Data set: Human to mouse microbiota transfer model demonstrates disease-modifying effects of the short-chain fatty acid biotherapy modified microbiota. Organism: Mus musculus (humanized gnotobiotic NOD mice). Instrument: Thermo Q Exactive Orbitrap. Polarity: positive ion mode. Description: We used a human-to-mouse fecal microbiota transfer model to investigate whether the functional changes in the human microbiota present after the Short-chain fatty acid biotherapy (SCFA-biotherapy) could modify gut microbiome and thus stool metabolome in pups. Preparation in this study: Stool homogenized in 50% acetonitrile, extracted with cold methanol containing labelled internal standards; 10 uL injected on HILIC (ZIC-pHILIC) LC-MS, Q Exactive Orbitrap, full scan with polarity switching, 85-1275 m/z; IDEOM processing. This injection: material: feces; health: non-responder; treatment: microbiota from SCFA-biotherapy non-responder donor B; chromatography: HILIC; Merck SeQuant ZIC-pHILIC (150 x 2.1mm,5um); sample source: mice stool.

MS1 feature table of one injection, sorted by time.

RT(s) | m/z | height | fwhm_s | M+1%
760 | 314.2079 | 1.3e6 | 31 | -
761 | 371.1813 | 1.2e6 | 16 | -
761 | 299.1602 | 1.1e6 | 20 | -
762 | 116.0621 | 5.9e6 | 9 | -
762 | 231.1344 | 3.0e6 | 13 | -
762 | 245.1135 | 2.6e6 | 21 | -
762 | 701.4941 | 2.3e6 | 110 | -
762 | 116.0369 | 1.9e6 | 14 | -
762 | 247.0580 | 1.2e6 | 18 | -
763 | 383.1546 | 3.6e6 | 22 | -
763 | 284.0998 | 3.1e6 | 20 | -
763 | 390.1878 | 2.6e6 | 11 | -
763 | 240.1076 | 2.6e6 | 18 | -
763 | 223.0817 | 1.5e6 | 35 | -
763 | 421.1628 | 1.1e6 | 23 | -
764 | 255.1072 | 3.4e6 | 42 | -
764 | 337.1623 | 2.1e6 | 18 | -
764 | 206.0860 | 1.9e6 | 28 | -
765 | 299.1359 | 3.5e6 | 15 | -
766 | 242.1139 | 3.3e6 | 20 | -
766 | 189.0876 | 3.2e6 | 26 | -
766 | 190.1443 | 3.0e6 | 14 | -
766 | 214.1191 | 2.3e6 | 19 | -
766 | 257.1374 | 1.9e6 | 24 | -
766 | 347.2291 | 1.6e6 | 11 | -
767 | 375.1395 | 4.3e6 | 21 | -
767 | 340.1870 | 2.5e6 | 17 | -
767 | 240.1345 | 2.4e6 | 20 | -
767 | 294.1817 | 2.1e6 | 16 | -
767 | 331.1497 | 1.2e6 | 21 | -
767 | 308.1607 | 1.2e6 | 16 | -
768 | 198.0879 | 5.6e6 | 21 | -
768 | 298.1154 | 5.4e6 | 24 | -
768 | 365.1735 | 3.7e6 | 15 | -
768 | 418.1968 | 1.8e6 | 41 | -
768 | 275.0744 | 1.8e6 | 35 | -
768 | 233.1500 | 1.3e6 | 13 | -
768 | 472.2812 | 4.4e6 | 42 | -
768 | 215.0531 | 2.5e6 | 21 | -
768 | 411.2244 | 1.9e6 | 29 | -
768 | 186.1129 | 1.8e6 | 15 | -
769 | 304.1028 | 2.6e6 | 74 | -
769 | 398.1561 | 2.5e6 | 22 | -
769 | 267.0978 | 2.4e6 | 13 | -
769 | 184.0721 | 1.8e6 | 19 | -
769 | 172.0720 | 1.3e6 | 19 | -
770 | 292.1033 | 5.8e6 | 26 | -
770 | 311.1587 | 2.4e6 | 30 | -
770 | 397.1221 | 2.0e6 | 21 | -
770 | 143.0818 | 1.6e6 | 20 | -
770 | 210.0978 | 1.4e6 | 25 | -
770 | 168.9466 | 1.2e6 | 36 | -
771 | 391.1872 | 2.8e6 | 16 | 41
771 | 375.1757 | 2.6e6 | 19 | -
771 | 165.0953 | 1.8e6 | 14 | -
771 | 427.1834 | 1.6e6 | 25 | -
772 | 226.0823 | 1.9e6 | 19 | -
772 | 387.1771 | 1.8e6 | 24 | -
772 | 366.1766 | 1.6e6 | 20 | -
772 | 401.1677 | 1.4e6 | 9 | -
773 | 192.0872 | 5.9e6 | 21 | -
773 | 286.0905 | 5.5e6 | 24 | -
773 | 234.0779 | 3.8e6 | 63 | -
773 | 410.1661 | 3.1e6 | 22 | -
773 | 210.1131 | 2.7e6 | 24 | -
773 | 317.2190 | 2.3e6 | 18 | -
773 | 261.2006 | 2.0e6 | 14 | -
773 | 432.1481 | 1.9e6 | 20 | -
773 | 239.1395 | 1.2e6 | 9 | -
774 | 174.0875 | 4.5e6 | 14 | -
774 | 199.0831 | 2.5e6 | 19 | -
774 | 221.1219 | 1.7e6 | 26 | -
774 | 393.1877 | 1.4e6 | 16 | -
774 | 208.1814 | 1.3e6 | 53 | -
775 | 269.1131 | 4.0e6 | 20 | -
775 | 233.1135 | 2.8e6 | 37 | -
775 | 265.1116 | 1.4e6 | 20 | -
775 | 389.1915 | 1.1e6 | 7 | -
776 | 248.0274 | 1.7e6 | 17 | -
776 | 347.1808 | 1.5e6 | 32 | -
776 | 374.1444 | 1.5e6 | 13 | -
776 | 319.1625 | 1.4e6 | 22 | -
776 | 215.1032 | 1.4e6 | 35 | -
776 | 302.1213 | 1.3e6 | 10 | -
776 | 425.2399 | 1.2e6 | 16 | -
777 | 347.1247 | 3.6e6 | 32 | -
777 | 256.1178 | 3.3e6 | 13 | -
777 | 352.1604 | 2.5e6 | 17 | -
777 | 493.1726 | 2.1e6 | 15 | -
777 | 231.0978 | 2.0e6 | 26 | -
777 | 452.1771 | 1.8e6 | 29 | -
777 | 350.1452 | 1.5e6 | 21 | -
777 | 270.1198 | 1.4e6 | 28 | -
777 | 288.1444 | 1.4e6 | 26 | -
777 | 329.0847 | 1.4e6 | 29 | -
777 | 356.1345 | 1.3e6 | 8 | -
777 | 460.2410 | 1.2e6 | 15 | -
777 | 253.1185 | 1.2e6 | 25 | -
778 | 227.0644 | 3.2e6 | 32 | -
778 | 332.1933 | 2.1e6 | 23 | -
778 | 146.1654 | 1.7e6 | 5 | -
778 | 475.3261 | 3.5e6 | 138 | -
778 | 192.1090 | 3.4e6 | 16 | -
778 | 188.1035 | 3.1e6 | 25 | -
778 | 356.1566 | 2.6e6 | 16 | -
778 | 146.0976 | 2.4e6 | 9 | -
778 | 350.0961 | 2.4e6 | 13 | -
778 | 434.1670 | 1.9e6 | 26 | -
778 | 396.1871 | 1.1e6 | 33 | -
778 | 366.1396 | 1.1e6 | 26 | -
778 | 201.0764 | 1.1e6 | 17 | -
779 | 146.1299 | 3.1e6 | 9 | -
779 | 202.1079 | 2.9e6 | 32 | -
779 | 129.1024 | 2.7e6 | 22 | -
779 | 234.1087 | 1.7e6 | 24 | -
779 | 160.1630 | 1.7e6 | 11 | -
779 | 176.1000 | 1.2e6 | 4 | -
779 | 146.1334 | 1.2e6 | 12 | -
779 | 365.2019 | 1.1e6 | 11 | -
780 | 275.1365 | 3.7e6 | 18 | -
780 | 123.0444 | 3.5e6 | 19 | -
780 | 160.0781 | 3.4e6 | 7 | -
780 | 160.1849 | 2.7e6 | 14 | -
780 | 147.0443 | 2.1e6 | 19 | -
780 | 476.2364 | 1.9e6 | 21 | -
780 | 147.1152 | 1.8e6 | 15 | -
780 | 321.1478 | 1.4e6 | 39 | -
780 | 88.0758 | 1.3e6 | 15 | -
780 | 400.2139 | 1.2e6 | 15 | -
780 | 296.1132 | 1.2e6 | 13 | -
781 | 323.0643 | 4.2e6 | 15 | -
781 | 344.1339 | 2.4e6 | 26 | -
781 | 226.0456 | 2.0e6 | 14 | -
781 | 384.1506 | 1.5e6 | 7 | -
781 | 406.1303 | 1.5e6 | 23 | -
781 | 205.0913 | 1.3e6 | 23 | -
781 | 137.0794 | 1.1e6 | 18 | -
782 | 329.1706 | 2.2e6 | 18 | -
782 | 305.0849 | 2.0e6 | 39 | -
782 | 371.1441 | 1.3e6 | 11 | -
782 | 300.1299 | 1.2e6 | 21 | -
783 | 146.0815 | 5.9e6 | 20 | -
783 | 146.1057 | 2.5e6 | 15 | -
783 | 161.0922 | 2.5e6 | 16 | -
783 | 237.0974 | 2.3e6 | 19 | -
783 | 146.1082 | 2.3e6 | 11 | -
783 | 204.0636 | 1.8e6 | 11 | -
783 | 261.1085 | 1.6e6 | 26 | -
783 | 314.1834 | 1.3e6 | 15 | -
783 | 273.1080 | 1.3e6 | 13 | -
783 | 374.1438 | 1.3e6 | 10 | -
783 | 397.1607 | 1.3e6 | 42 | -
784 | 160.1556 | 4.2e6 | 6 | -
784 | 298.1018 | 2.8e6 | 21 | -
784 | 203.1031 | 2.2e6 | 23 | -
784 | 285.1276 | 1.6e6 | 17 | -
784 | 345.0463 | 1.6e6 | 12 | -
784 | 187.0720 | 1.5e6 | 45 | -
785 | 218.1393 | 4.2e6 | 25 | -
785 | 349.1109 | 2.7e6 | 34 | -
785 | 198.0766 | 2.3e6 | 37 | -
785 | 135.0849 | 2.2e6 | 15 | -
785 | 202.0956 | 2.0e6 | 28 | -
785 | 289.1522 | 1.7e6 | 20 | -
785 | 184.0609 | 1.5e6 | 7 | -
785 | 278.0927 | 1.3e6 | 17 | -
786 | 231.1455 | 3.7e6 | 14 | -
786 | 119.0493 | 2.0e6 | 16 | -
786 | 204.0981 | 1.9e6 | 27 | -
786 | 147.0768 | 1.8e6 | 21 | -
786 | 471.1918 | 1.7e6 | 27 | -
786 | 144.1022 | 1.5e6 | 14 | -
786 | 175.0583 | 1.3e6 | 13 | -
786 | 127.0687 | 1.2e6 | 17 | -
786 | 263.1242 | 1.1e6 | 15 | -
787 | 390.1071 | 2.5e6 | 22 | -
787 | 302.1226 | 1.9e6 | 25 | -
787 | 287.1238 | 3.1e6 | 49 | -
787 | 348.1444 | 2.0e6 | 26 | -
788 | 220.0822 | 3.7e6 | 17 | -
788 | 400.1726 | 2.0e6 | 17 | -
788 | 476.3293 | 1.2e6 | 15 | -
789 | 415.1707 | 2.1e6 | 25 | -
789 | 225.0373 | 1.3e6 | 14 | -
789 | 353.1709 | 1.2e6 | 31 | -
790 | 188.0359 | 2.3e6 | 15 | -
790 | 400.2411 | 1.7e6 | 38 | -
790 | 345.1784 | 1.5e6 | 15 | -
790 | 176.1116 | 1.4e6 | 19 | -
792 | 274.0921 | 5.0e6 | 27 | -
792 | 244.1185 | 2.2e6 | 19 | -
792 | 283.1658 | 1.9e6 | 14 | -
792 | 172.0674 | 1.7e6 | 19 | -
792 | 430.1575 | 1.5e6 | 22 | -
792 | 417.1848 | 1.4e6 | 5 | -
793 | 277.1228 | 5.3e6 | 26 | -
793 | 357.1790 | 5.1e6 | 21 | 16
793 | 302.0871 | 1.6e6 | 32 | -
793 | 148.0972 | 1.6e6 | 24 | -
793 | 376.1223 | 1.2e6 | 18 | -
